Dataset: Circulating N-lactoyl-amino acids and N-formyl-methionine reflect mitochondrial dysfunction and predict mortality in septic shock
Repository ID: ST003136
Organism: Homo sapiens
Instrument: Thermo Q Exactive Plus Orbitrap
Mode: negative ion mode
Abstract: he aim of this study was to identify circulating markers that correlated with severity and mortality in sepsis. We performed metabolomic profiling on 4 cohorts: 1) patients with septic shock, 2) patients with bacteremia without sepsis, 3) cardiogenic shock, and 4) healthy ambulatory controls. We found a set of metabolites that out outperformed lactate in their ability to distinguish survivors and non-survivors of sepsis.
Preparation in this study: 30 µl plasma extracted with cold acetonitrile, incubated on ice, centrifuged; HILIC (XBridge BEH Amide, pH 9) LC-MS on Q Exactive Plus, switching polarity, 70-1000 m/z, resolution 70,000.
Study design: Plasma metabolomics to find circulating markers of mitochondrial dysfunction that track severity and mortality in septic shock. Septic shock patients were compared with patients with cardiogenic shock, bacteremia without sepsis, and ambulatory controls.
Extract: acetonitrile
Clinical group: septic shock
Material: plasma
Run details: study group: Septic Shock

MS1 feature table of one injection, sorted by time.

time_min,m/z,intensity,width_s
4.81,427.115,7.3e4,7
4.81,363.167,5.3e4,8
4.83,348.070,7.8e5,22
4.83,230.013,5.8e5,9
4.83,790.232,5.0e5,6
4.83,362.065,3.4e5,9
4.83,410.050,3.0e5,9
4.83,189.088,2.3e5,11
4.83,691.139,2.3e5,7
4.83,122.025,1.6e5,16
4.83,198.992,1.6e5,11
4.83,359.099,1.5e5,7
4.83,176.028,8.8e4,13
4.83,96.960,8.1e4,13
4.83,136.007,7.5e4,6
4.83,152.996,6.8e4,11
4.83,563.154,6.1e4,6
4.83,199.007,5.4e4,8
4.83,134.025,5.2e4,5
4.83,158.939,5.2e4,12
4.83,135.971,4.6e4,12
4.85,197.082,7.6e5,7
4.85,72.690,4.0e5,5
4.85,107.038,3.8e5,7
4.85,81.524,2.8e5,7
4.85,421.009,2.5e5,6
4.85,364.044,1.5e5,8
4.85,327.108,1.1e5,6
4.85,134.028,9.6e4,5
4.85,419.029,8.9e4,5
4.85,200.969,7.4e4,5
4.85,115.004,7.1e4,14
4.85,661.170,6.3e4,5
4.85,135.045,5.5e4,18
4.85,349.017,4.8e4,8
4.85,158.989,4.6e4,39
4.87,117.069,1.8e5,6
4.87,200.986,1.6e5,11
4.87,588.151,1.3e5,6
4.87,296.135,1.3e5,5
4.87,124.991,1.1e5,11
4.87,220.065,8.8e4,7
4.87,156.053,8.3e4,14
4.87,232.976,7.2e4,5
4.87,90.010,6.4e4,40
4.87,271.155,5.5e4,8
4.87,294.102,5.3e4,8
4.89,473.085,1.0e6,8
4.89,426.014,7.4e5,8
4.89,455.131,3.0e5,6
4.89,291.109,2.7e5,7
4.89,266.067,2.7e5,7
4.89,520.113,2.5e5,8
4.89,210.089,2.1e5,6
4.89,473.141,1.9e5,7
4.89,129.032,1.8e5,6
4.89,198.075,1.6e5,7
4.89,72.577,1.4e5,8
4.89,424.106,1.4e5,9
4.89,118.918,8.8e4,11
4.89,822.162,7.8e4,6
4.89,197.013,7.6e4,7
4.89,618.204,7.4e4,5
4.89,489.059,6.7e4,7
4.89,190.100,6.7e4,5
4.89,127.004,5.3e4,5
4.91,174.077,4.3e5,9
4.91,328.068,4.3e5,7
4.91,206.961,4.1e5,6
4.91,504.136,3.8e5,11
4.91,227.961,2.4e5,7
4.91,223.098,2.4e5,9
4.91,119.976,2.1e5,5
4.91,251.018,1.6e5,5
4.91,701.132,1.6e5,5
4.91,484.127,1.5e5,6
4.91,521.034,1.4e5,5
4.91,576.118,1.4e5,5
4.91,503.098,1.3e5,5
4.91,723.115,1.2e5,5
4.91,194.057,1.2e5,6
4.91,429.177,1.2e5,6
4.91,257.079,1.1e5,6
4.91,204.981,1.0e5,6
4.91,104.036,8.5e4,11
4.91,194.906,7.0e4,11
4.91,745.097,6.4e4,6
4.91,80.965,5.5e4,6
4.91,512.122,4.5e4,7
4.93,433.208,5.1e5,6
4.93,273.000,1.9e5,7
4.93,440.101,1.8e5,4
4.93,176.002,1.7e5,6
4.93,286.978,1.4e5,7
4.93,179.108,1.0e5,8
4.93,418.001,9.3e4,6
4.93,620.082,9.2e4,7
4.93,229.083,8.0e4,7
4.93,453.082,7.5e4,5
4.93,128.052,5.2e4,5
